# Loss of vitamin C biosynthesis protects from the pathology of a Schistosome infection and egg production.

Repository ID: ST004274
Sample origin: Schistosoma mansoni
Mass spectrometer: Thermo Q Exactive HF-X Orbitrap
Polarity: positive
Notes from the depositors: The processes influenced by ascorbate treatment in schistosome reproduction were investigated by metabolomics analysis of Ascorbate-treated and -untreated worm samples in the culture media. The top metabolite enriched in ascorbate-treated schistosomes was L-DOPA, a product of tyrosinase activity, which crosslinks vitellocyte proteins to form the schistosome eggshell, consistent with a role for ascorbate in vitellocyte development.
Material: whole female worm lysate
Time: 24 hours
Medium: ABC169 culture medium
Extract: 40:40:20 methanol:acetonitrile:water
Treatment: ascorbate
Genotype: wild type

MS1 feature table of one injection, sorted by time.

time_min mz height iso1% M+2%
3.24 281.098 1.0e5 - -
3.24 276.134 9.3e4 - -
3.26 118.063 1.9e6 - -
3.26 118.094 9.9e5 - -
3.26 118.077 7.8e5 - -
3.26 234.076 5.0e5 - -
3.26 86.060 3.2e5 - -
3.26 149.023 2.3e5 - -
3.26 158.154 1.6e5 - -
3.26 262.201 1.3e5 - -
3.28 195.076 2.9e5 - -
3.28 221.671 1.8e5 - -
3.28 263.096 1.0e5 - -
3.28 654.330 9.7e4 - -
3.30 99.055 7.7e5 - -
3.30 356.066 4.0e5 - -
3.30 165.113 1.5e5 - -
3.30 353.116 1.3e5 - -
3.32 601.332 1.6e6 - -
3.32 187.225 1.4e6 - -
3.32 312.361 4.9e5 - -
3.32 74.097 4.8e5 - -
3.32 125.071 4.6e5 - -
3.32 225.416 4.5e5 - -
3.32 270.315 4.1e5 - -
3.32 329.173 3.8e5 - -
3.32 286.337 3.3e5 - -
3.32 637.303 2.9e5 - -
3.32 346.309 2.8e5 - -
3.32 98.984 2.6e5 - -
3.32 117.102 2.3e5 - -
3.32 372.346 2.3e5 - -
3.32 332.206 1.9e5 - -
3.32 300.472 1.9e5 - -
3.32 344.315 1.8e5 - -
3.32 729.589 1.5e5 - -
3.32 335.073 1.5e5 - -
3.32 181.028 1.4e5 - -
3.32 400.377 1.4e5 - -
3.32 140.107 1.4e5 - -
